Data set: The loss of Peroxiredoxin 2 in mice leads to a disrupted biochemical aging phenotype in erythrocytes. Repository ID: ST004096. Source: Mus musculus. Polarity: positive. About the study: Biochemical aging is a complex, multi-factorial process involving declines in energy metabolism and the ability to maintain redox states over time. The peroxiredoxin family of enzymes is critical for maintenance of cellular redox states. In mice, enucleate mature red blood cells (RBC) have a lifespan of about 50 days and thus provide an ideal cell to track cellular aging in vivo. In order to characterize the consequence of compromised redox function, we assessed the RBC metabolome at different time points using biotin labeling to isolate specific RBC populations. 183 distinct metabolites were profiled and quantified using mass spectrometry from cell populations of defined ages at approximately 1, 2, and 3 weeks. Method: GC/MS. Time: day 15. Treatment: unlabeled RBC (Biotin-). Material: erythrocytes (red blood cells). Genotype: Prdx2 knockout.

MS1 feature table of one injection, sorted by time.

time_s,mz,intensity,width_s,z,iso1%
772,132.8,7.7e4,3,-,-
773,355.2,1.1e5,2,-,-
773,295.2,7.9e4,2,-,-
773,429.2,7.8e4,1,-,-
773,221.2,2.0e5,1,-,-
773,72.2,1.2e5,3,-,-
773,222.2,1.0e5,1,-,-
773,133.1,9.9e4,2,-,-
775,96.1,1.0e5,1,-,-
775,206.3,1.7e5,3,-,-
775,72.3,9.9e4,3,-,-
776,193.2,6.5e4,2,-,-
777,148.1,1.0e5,3,-,-
777,282.2,8.0e4,5,-,-
778,96.1,9.6e4,1,-,-
778,132.8,8.7e4,1,-,-
778,205.8,7.3e4,5,-,-
778,85.1,7.1e4,1,-,-
778,206.4,1.7e5,2,-,-
778,204.1,2.0e5,1,-,-
780,67.2,7.1e4,1,-,-
780,55.1,7.8e4,2,-,-
780,146.2,6.4e4,4,-,-
781,72.2,7.4e4,2,-,-
781,311.3,7.1e4,2,-,-
782,299.2,1.4e5,4,-,-
783,72.5,2.0e5,2,-,-
783,96.1,1.2e5,2,-,-
784,119.2,1.3e5,2,-,-
784,134.2,1.1e5,1,-,-
784,72.1,8.7e4,2,-,-
784,103.1,8.4e4,2,-,-
784,131.2,8.1e4,2,-,-
784,106.1,8.1e4,2,-,-
784,95.1,7.7e4,5,-,-
784,148.2,7.1e4,3,-,-
784,71.1,2.5e5,1,-,-
784,89.9,2.1e5,2,-,-
784,104.1,1.9e5,1,-,-
784,70.3,1.8e5,1,-,-
784,69.1,1.7e5,1,-,-
784,77.9,1.6e5,1,-,-
784,85.1,1.3e5,1,-,-
784,118.9,1.3e5,2,-,-
784,117.2,1.2e5,1,-,-
784,132.1,1.1e5,2,-,-
784,79.1,1.0e5,1,-,-
784,329.3,1.0e5,1,-,-
784,83.0,9.5e4,1,-,-
784,56.2,9.2e4,1,-,-
784,67.1,8.1e4,1,-,-
784,81.1,7.1e4,1,-,-
784,65.1,6.5e4,1,-,-
784,135.1,6.2e4,1,-,-
784,96.4,9.9e4,1,-,-
784,129.1,6.7e4,3,-,-
785,280.5,8.0e4,1,-,-
785,221.2,1.4e5,2,-,-
785,146.7,1.4e5,2,-,-
786,72.3,1.2e5,4,-,-
786,372.2,1.2e5,1,-,-
786,311.3,6.7e4,1,-,-
786,300.3,6.6e4,2,-,-
787,206.5,1.5e5,3,-,-
787,167.2,9.9e4,1,-,-
787,56.1,7.1e4,2,-,-
787,149.1,3.0e5,1,1,17
787,57.2,1.2e5,1,-,-
787,70.1,1.0e5,2,-,-
787,70.8,8.0e4,1,-,-
787,267.1,1.0e5,1,-,-
787,148.2,8.6e4,3,-,-
788,282.1,7.9e4,3,-,-
788,280.6,1.0e5,2,-,-
788,355.2,7.7e4,1,-,-
789,116.9,6.1e4,2,-,-
789,206.1,1.1e5,2,-,-
790,193.1,8.0e4,2,-,-
790,93.0,1.1e5,4,-,-
790,91.2,1.1e5,1,-,-
790,56.3,6.4e4,3,-,-
790,81.1,6.2e4,3,-,-
790,117.1,1.4e5,1,-,-
790,231.7,9.2e4,2,-,-
790,245.3,9.0e4,1,-,-
790,105.3,8.7e4,1,-,-
790,67.1,8.5e4,2,-,-
790,118.9,7.2e4,2,-,-
790,156.1,7.1e4,2,-,-
790,129.1,1.0e5,3,-,-
791,340.7,6.8e4,2,-,-
791,131.2,8.7e4,2,-,-
791,77.0,1.0e5,5,-,-
791,132.2,8.6e4,2,-,-
791,280.7,7.7e4,2,-,-
791,205.8,6.9e4,3,-,-
791,206.5,2.4e5,4,-,-
792,79.1,8.6e4,3,-,-
792,94.3,6.6e4,2,-,-
792,80.3,6.5e4,2,-,-
792,96.0,9.7e4,3,-,-
793,205.0,8.5e4,1,-,-
793,371.3,7.5e4,1,1,38
793,177.0,6.6e4,2,-,-
793,190.9,1.2e5,2,-,-
793,93.1,6.7e4,2,-,-
794,209.1,1.6e5,2,-,-
794,135.1,6.4e4,3,-,-
794,280.2,6.4e4,1,-,-
795,314.8,6.6e4,3,-,-
795,340.9,1.2e5,1,-,-
795,312.3,1.0e5,2,-,-
795,205.4,6.9e4,4,-,-
795,206.1,7.8e4,2,-,-
795,401.0,6.5e4,2,-,-
795,221.1,2.6e5,1,1,22
795,429.2,1.4e5,1,1,47
795,282.2,1.2e5,3,-,-
795,355.3,1.1e5,2,-,-
795,356.1,1.0e5,1,-,-
795,148.2,6.3e4,2,-,-
796,96.2,8.2e4,2,-,-
796,311.3,2.5e5,7,-,-
796,133.1,1.3e5,1,-,-
796,281.4,8.1e4,2,-,-
797,156.3,7.0e4,2,-,-
797,341.1,1.3e5,8,1,35
797,117.0,6.7e4,2,-,-
797,95.0,8.0e4,1,-,-
797,311.0,8.0e4,2,-,-
797,149.2,6.4e4,1,-,-
798,267.1,6.2e4,2,-,-
799,299.2,1.2e5,6,-,-
799,95.1,8.4e4,2,-,-
800,311.3,6.6e4,5,-,-
800,93.1,7.0e4,4,-,-
800,205.5,9.3e4,2,-,-
801,266.8,6.8e4,2,-,-
801,313.4,6.2e4,3,-,-
801,300.2,7.2e4,2,-,-
801,205.2,6.9e4,2,-,-
802,133.0,1.5e5,5,-,-
802,274.3,1.1e5,1,1,29
802,128.9,9.8e4,2,-,-
802,401.2,8.4e4,1,-,-
802,217.4,7.0e4,1,-,-
802,325.3,6.9e4,2,-,-
802,548.5,6.1e4,2,-,-
802,74.1,2.4e5,2,-,-
802,273.1,1.8e5,2,-,-
802,346.3,1.5e5,1,1,29
802,146.2,9.7e4,2,-,-
802,283.1,9.6e4,2,1,28
802,186.2,9.1e4,1,-,-
802,148.2,9.0e4,3,-,-
802,131.1,8.7e4,4,-,-
802,359.2,8.7e4,1,-,-
802,549.1,7.7e4,1,1,31
802,253.1,7.0e4,1,-,-
802,218.3,6.5e4,1,-,-
802,354.3,6.3e4,3,-,-
802,156.4,6.2e4,3,-,-
802,156.1,1.8e5,2,1,19
802,132.1,1.6e5,2,-,-
802,185.7,1.4e5,1,-,-
802,55.1,1.1e5,4,-,-
802,548.2,1.0e5,2,-,-
802,128.1,8.7e4,1,-,-
802,100.0,8.7e4,1,-,-
802,193.0,8.3e4,1,-,-
802,342.1,7.6e4,2,-,-
802,348.3,7.4e4,1,1,21
802,447.2,7.3e4,1,-,-
802,304.2,6.8e4,1,-,-
802,155.3,6.5e4,2,-,-
802,206.1,1.2e5,2,-,-
802,317.0,8.6e4,1,1,32
802,298.9,8.1e4,2,-,-
802,344.2,6.4e4,2,-,-
803,146.4,8.8e4,2,-,-
803,193.3,8.7e4,1,-,-
804,79.0,6.2e4,2,-,-
804,95.0,6.6e4,4,-,-
805,135.2,6.4e4,1,-,-
805,206.3,1.3e5,1,-,-
806,129.2,6.8e4,1,-,-
806,221.2,1.5e5,2,-,-
807,205.9,1.2e5,3,-,-
807,192.3,8.5e4,5,-,-
807,132.8,1.2e5,5,-,-
807,282.2,1.0e5,5,-,-
807,298.5,6.8e4,1,-,-
807,204.3,6.4e4,2,-,-
808,146.4,1.0e5,3,-,-
808,149.2,8.0e4,1,-,-
808,55.2,8.3e4,4,-,-
808,156.0,8.0e4,2,-,-
808,103.0,6.3e4,2,-,-
809,206.4,1.9e5,1,-,-
809,327.2,6.9e4,2,1,27
810,96.1,1.4e5,2,-,-
810,129.2,7.5e4,2,-,-
810,313.4,6.2e4,1,-,-
810,92.4,6.4e4,1,-,-
810,149.2,6.2e4,2,-,-
811,208.6,8.6e4,2,-,-
811,93.1,7.5e4,6,-,-
811,193.2,9.0e4,2,-,-
811,327.2,8.9e4,2,-,-
812,77.1,9.3e4,6,-,-
812,94.9,7.0e4,4,-,-
812,59.1,6.1e4,1,-,-
812,266.7,6.8e4,3,-,-
813,92.7,8.5e4,2,-,-
814,342.1,6.9e4,2,-,-
815,206.5,1.6e5,1,-,-
815,355.1,1.7e5,1,-,-
815,429.0,9.3e4,1,-,-
815,280.4,7.8e4,3,-,-
816,221.2,2.3e5,1,1,23
816,341.1,1.3e5,4,-,-
816,267.2,6.8e4,1,-,-
816,202.2,6.4e4,2,-,-
817,203.3,2.5e5,1,-,-
817,204.2,9.7e4,1,-,-
817,131.3,6.6e4,2,-,-
817,193.1,9.7e4,6,-,-
817,267.2,7.2e4,2,-,-
817,95.8,7.0e4,1,-,-
818,206.3,1.5e5,2,-,-
818,128.7,6.1e4,1,-,-
819,283.2,8.1e4,2,-,-
819,191.1,1.3e5,3,-,-
820,355.2,9.4e4,2,-,-
820,93.1,8.4e4,4,-,-
820,117.1,7.3e4,9,-,-
820,69.0,6.8e4,2,-,-
820,96.0,1.6e5,1,-,-
820,205.0,1.3e5,2,-,-
820,340.6,7.3e4,1,-,-
820,96.9,6.2e4,1,-,-
821,77.0,9.0e4,4,-,-
821,327.1,8.2e4,2,-,-
821,315.1,2.1e5,1,-,-
821,378.1,1.3e5,1,1,39
822,377.1,2.6e5,1,-,-
822,316.1,1.0e5,1,-,-
822,218.2,9.3e4,1,-,-
822,197.1,9.3e4,1,-,-
822,265.2,7.1e4,1,-,-
822,314.3,6.2e4,1,-,-
822,131.1,6.2e4,10,-,-
822,280.6,6.2e4,4,-,-
822,205.3,1.3e5,2,-,-
822,146.7,1.2e5,1,-,-
822,211.0,8.8e4,1,1,18
822,429.2,7.0e4,2,-,-
822,342.1,7.0e4,3,-,-
822,325.1,6.1e4,2,-,-
822,132.4,7.5e4,2,-,-
823,267.1,9.0e4,3,-,-
823,204.6,6.8e4,1,-,-
823,341.1,1.5e5,6,-,-
824,68.9,6.6e4,2,-,-
824,148.1,7.1e4,2,-,-
824,145.2,6.9e4,1,-,-
825,311.3,6.3e4,3,-,-
826,54.9,8.0e4,2,-,-
826,221.2,1.2e5,1,-,-
826,342.0,8.9e4,2,-,-
826,77.2,7.9e4,2,-,-
826,265.1,8.2e4,1,-,-
827,355.2,9.9e4,1,-,-
828,129.0,1.6e5,1,-,-
828,205.6,1.2e5,2,-,-
829,71.9,6.9e4,1,-,-
829,205.0,7.2e4,4,-,-
829,311.4,6.9e4,1,-,-
830,206.2,1.4e5,1,-,-
830,193.1,1.1e5,5,-,-
830,313.4,7.5e4,1,-,-
831,67.0,7.9e4,2,-,-
831,131.2,1.2e5,1,-,-
831,146.4,9.0e4,3,-,-
831,394.5,6.6e4,2,1,15
831,127.9,1.2e5,1,-,-
831,55.1,1.0e5,4,-,-
831,129.1,8.8e4,2,-,-
831,69.1,7.7e4,2,-,-
831,144.2,6.4e4,1,-,-
831,57.0,6.2e4,2,-,-
832,280.6,1.1e5,4,-,-
832,81.2,6.7e4,2,-,-
833,340.7,7.9e4,2,-,-
834,221.2,2.2e5,1,1,25
834,206.2,1.2e5,3,-,-
834,148.1,1.0e5,1,-,-
834,295.1,7.1e4,2,-,-
834,356.2,6.2e4,3,-,-
834,355.1,1.5e5,2,-,-
834,429.1,9.3e4,3,1,37
834,220.7,7.8e4,3,-,-
834,327.1,7.7e4,1,-,-
834,149.2,7.1e4,4,-,-
834,267.1,1.0e5,5,-,-
834,197.2,7.4e4,1,-,-
834,205.2,7.2e4,3,-,-
835,343.1,8.6e4,2,-,-
835,205.7,6.3e4,4,-,-
836,265.1,7.2e4,2,-,-
837,134.5,8.6e4,2,-,-
837,268.2,6.3e4,2,-,-
837,93.2,7.6e4,1,-,-
838,72.4,2.2e5,2,-,-
838,342.1,9.7e4,1,-,-
838,205.2,1.3e5,2,-,-
839,95.8,9.3e4,2,-,-
839,149.2,7.0e4,1,-,-
839,283.1,1.0e5,2,-,-
839,130.8,7.6e4,1,-,-
839,177.1,6.6e4,2,-,-
839,342.0,1.1e5,2,-,-
840,133.2,8.7e4,2,-,-
840,221.2,1.0e5,2,-,-
841,72.1,9.7e4,3,-,-
841,192.0,6.2e4,1,-,-
841,117.1,9.1e4,5,-,-
841,249.1,7.0e4,3,-,-
842,190.3,6.8e4,2,-,-
843,299.1,1.3e5,5,-,-
843,118.8,7.2e4,2,-,-
843,132.6,8.8e4,1,-,-
843,343.0,8.6e4,2,-,-
843,205.5,9.0e4,4,-,-
844,191.1,1.9e5,6,-,-
844,282.1,1.4e5,5,-,-
844,205.1,8.1e4,3,-,-
844,221.2,1.6e5,2,-,-
845,95.1,8.4e4,1,-,-
845,132.0,8.1e4,1,-,-
845,96.8,7.6e4,9,-,-
845,71.4,6.7e4,1,-,-
845,266.0,6.2e4,2,-,-
845,327.2,7.6e4,2,-,-
846,190.6,1.1e5,2,-,-
847,299.4,9.8e4,2,-,-
847,135.1,7.9e4,5,-,-
848,146.5,1.3e5,3,-,-
848,177.0,8.3e4,2,-,-
848,430.2,6.4e4,1,-,-
848,77.1,6.1e4,17,-,-
848,206.1,1.6e5,3,-,-
848,133.1,1.4e5,16,-,-
848,300.1,6.8e4,1,-,-
848,57.0,6.7e4,2,-,-
848,72.1,1.0e5,2,-,-
849,204.9,8.4e4,1,-,-
849,177.1,6.2e4,2,-,-
849,132.6,9.8e4,1,-,-
849,326.1,7.3e4,2,-,-
850,117.1,7.4e4,2,-,-
850,204.4,8.2e4,2,-,-
850,145.3,7.9e4,2,-,-
851,72.4,1.7e5,2,-,-
851,206.1,1.9e5,2,-,-
851,355.1,1.6e5,1,1,39
851,220.8,1.1e5,2,-,-
851,280.4,1.1e5,2,-,-
851,431.1,6.4e4,3,-,-
851,205.4,9.3e4,3,-,-
851,69.1,7.7e4,1,-,-
851,222.2,7.5e4,2,-,-
852,221.3,1.6e5,2,-,-
852,149.2,8.9e4,6,-,-
852,399.1,6.3e4,2,-,-
852,253.3,6.3e4,2,-,-
852,430.1,6.8e4,2,-,-
852,343.2,8.6e4,3,1,36
852,279.9,6.4e4,2,-,-
853,131.0,6.3e4,5,-,-
853,205.0,8.5e4,2,-,-
854,177.0,7.9e4,3,-,-
855,118.9,6.5e4,1,-,-
855,59.1,9.5e4,1,-,-
855,269.1,7.5e4,2,-,-
855,355.2,1.2e5,3,-,-
855,93.1,9.0e4,1,-,-
856,282.1,1.8e5,8,-,-
856,205.4,1.4e5,5,-,-
856,266.2,7.1e4,1,-,-
856,192.5,7.3e4,3,-,-
856,69.1,6.7e4,2,-,-
856,268.1,6.1e4,2,-,-
857,57.1,6.5e4,2,-,-
857,132.2,6.5e4,4,-,-
857,55.2,1.1e5,3,-,-
857,146.2,9.2e4,4,-,-
857,204.4,9.0e4,4,-,-
857,117.1,7.5e4,8,-,-
858,280.1,9.5e4,1,-,-
